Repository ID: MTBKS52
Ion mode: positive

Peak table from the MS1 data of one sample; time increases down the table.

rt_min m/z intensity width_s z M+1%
19.02 246.855 1.6e1 11 - -
19.03 146.937 2.5e1 3 - -
19.03 234.948 6.1e0 4 - -
19.04 258.876 2.5e1 10 - -
19.04 236.935 6.1e0 3 - -
19.04 410.774 5.1e0 4 - -
19.05 114.970 1.4e1 3 - -
19.05 281.037 6.1e0 5 - -
19.05 101.970 5.1e0 3 - -
19.06 115.964 5.1e0 3 - -
19.06 125.974 5.1e0 4 - -
19.07 186.953 2.3e1 6 - -
19.09 142.968 2.5e1 5 - -
19.10 100.939 1.8e1 6 - -
19.13 143.958 2.8e1 7 - -
19.13 112.959 9.1e0 3 - -
19.13 111.029 8.1e0 5 - -
19.14 139.026 1.1e1 4 - -
19.14 408.748 9.1e0 4 - -
19.14 100.936 2.1e1 6 - -
19.15 116.961 5.1e0 3 - -
19.16 163.942 1.6e1 5 - -
19.16 159.966 1.5e1 6 - -
19.17 114.972 1.2e1 4 - -
19.17 105.936 7.3e0 4 - -
19.18 210.916 6.1e0 5 - -
19.20 117.939 4.9e1 45 - -
19.20 142.962 1.3e1 4 - -
19.23 145.933 4.3e1 9 - -
19.25 157.030 5.1e0 6 - -
19.26 186.956 2.7e1 14 - -
19.27 111.972 9.1e0 5 - -
19.28 118.945 5.1e1 6 - -
19.29 258.879 1.6e1 6 - -
19.29 182.973 9.5e0 4 - -
19.30 143.962 3.7e1 10 - -
19.30 128.956 3.6e1 23 - -
19.30 130.968 3.3e1 10 - -
19.30 114.968 1.3e1 4 - -
19.30 414.725 9.1e0 5 - -
19.31 129.038 6.1e0 4 - -
19.32 163.938 1.8e1 5 - -
19.33 156.970 6.1e0 9 - -
19.34 128.951 3.9e1 5 - -
19.34 143.959 3.2e1 8 - -
19.35 146.939 1.9e1 6 - -
19.35 195.901 1.2e1 4 - -
19.36 223.066 7.1e0 4 - -
19.37 101.970 1.0e1 4 - -
19.42 142.960 1.8e1 4 - -
19.42 241.872 5.1e0 4 - -
19.45 303.868 7.1e0 3 - -
19.45 140.973 7.1e0 4 - -
